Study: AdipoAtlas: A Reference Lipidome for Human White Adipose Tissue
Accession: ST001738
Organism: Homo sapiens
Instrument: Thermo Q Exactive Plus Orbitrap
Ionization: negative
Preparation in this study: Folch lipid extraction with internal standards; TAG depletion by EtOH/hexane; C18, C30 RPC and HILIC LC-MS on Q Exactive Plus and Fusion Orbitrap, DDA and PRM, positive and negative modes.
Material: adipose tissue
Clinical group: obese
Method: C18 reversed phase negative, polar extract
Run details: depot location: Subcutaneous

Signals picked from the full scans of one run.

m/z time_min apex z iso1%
849.492 14.66 4.4e4 - -
769.502 14.67 3.9e4 - -
160.976 14.68 1.1e5 - -
693.471 14.71 5.1e4 - -
216.937 14.72 4.5e4 - -
1151.705 14.79 7.3e4 1 70
882.528 14.80 9.9e4 - -
134.865 14.81 1.0e6 - -
814.541 14.81 1.9e5 - -
722.498 14.81 4.8e4 - -
898.560 14.81 3.6e4 1 52
735.521 14.84 5.3e4 - -
813.537 14.85 4.6e5 - -
949.512 14.85 1.1e5 - -
654.518 14.85 7.8e4 - -
803.509 14.86 5.0e4 1 55
135.011 14.88 4.6e4 - -
653.515 14.89 1.6e5 - -
950.515 14.89 5.7e4 1 28
1017.499 14.89 5.5e4 - -
815.544 14.89 5.4e4 - -
746.508 14.89 3.7e4 - -
160.976 14.90 9.3e4 - -
745.505 14.91 7.2e4 - -
875.508 14.91 4.5e4 - -
1011.482 14.91 3.5e4 - -
881.525 14.92 2.1e5 - -
795.518 14.92 6.9e4 1 56
748.559 14.92 4.9e4 - -
943.495 14.92 4.6e4 - -
1085.486 14.92 3.9e4 - -
685.525 14.93 6.4e4 - -
134.865 14.97 1.1e6 - -
178.978 14.97 2.4e5 - -
520.431 15.01 9.5e5 - -
553.463 15.01 8.2e4 - -
749.516 15.01 5.9e4 - -
547.460 15.01 4.9e4 - -
132.118 15.01 3.9e4 - -
134.865 15.02 1.1e6 - -
530.470 15.02 9.8e5 1 14
642.441 15.02 1.5e5 1 33
597.454 15.02 8.3e4 1 23
598.427 15.04 5.1e4 - -
528.443 15.05 9.8e4 - -
519.438 15.06 9.9e5 1 14
545.453 15.06 7.5e5 1 34
554.459 15.06 3.1e5 1 35
482.457 15.06 2.2e5 1 28
596.451 15.06 2.0e5 - -
748.513 15.06 1.0e5 - -
798.529 15.06 7.1e4 1 45
528.484 15.06 7.1e4 - -
712.838 15.06 3.9e4 - -
627.380 15.06 3.8e4 1 41
134.866 15.07 6.2e5 - -
718.855 15.07 6.4e4 - -
637.520 15.07 5.7e4 1 40
724.872 15.07 3.6e4 - -
572.489 15.09 7.6e4 - -
216.937 15.09 3.6e4 - -
310.931 15.16 7.2e5 - -
771.518 15.16 2.4e5 1 44
857.518 15.16 2.4e5 1 58
540.463 15.16 5.5e4 - -
874.560 15.17 8.2e4 - -
435.348 15.19 3.6e4 - -
883.534 15.20 2.5e5 1 49
875.564 15.20 5.3e4 1 26
773.524 15.20 4.3e4 - -
505.371 15.21 3.7e4 1 45
566.903 15.22 5.0e4 - -
577.333 15.22 3.9e4 - -
640.839 15.22 3.5e4 - -
656.885 15.23 7.3e4 - -
885.541 15.23 3.8e4 - -
310.931 15.26 7.1e5 - -
419.353 15.26 2.6e5 1 27
842.516 15.26 5.1e4 1 47
588.837 15.26 4.7e4 - -
146.966 15.28 8.7e4 - -
521.913 15.28 3.9e4 - -
232.764 15.29 5.2e4 - -
604.872 15.29 4.2e4 - -
234.761 15.29 3.9e4 - -
170.833 15.29 3.7e4 - -
230.766 15.32 5.3e4 - -
515.897 15.32 4.1e4 1 37
721.550 15.33 6.2e4 - -
774.529 15.34 2.3e5 1 49
216.937 15.41 5.1e4 - -
707.487 15.43 5.7e4 - -
598.505 15.44 3.5e4 1 51
851.563 15.48 1.3e5 - -
769.502 15.49 5.1e4 1 36
733.550 15.50 1.2e6 - -
801.535 15.50 1.7e5 1 53
735.557 15.50 1.2e5 1 18
937.511 15.50 6.1e4 1 44
870.527 15.50 4.5e4 1 39
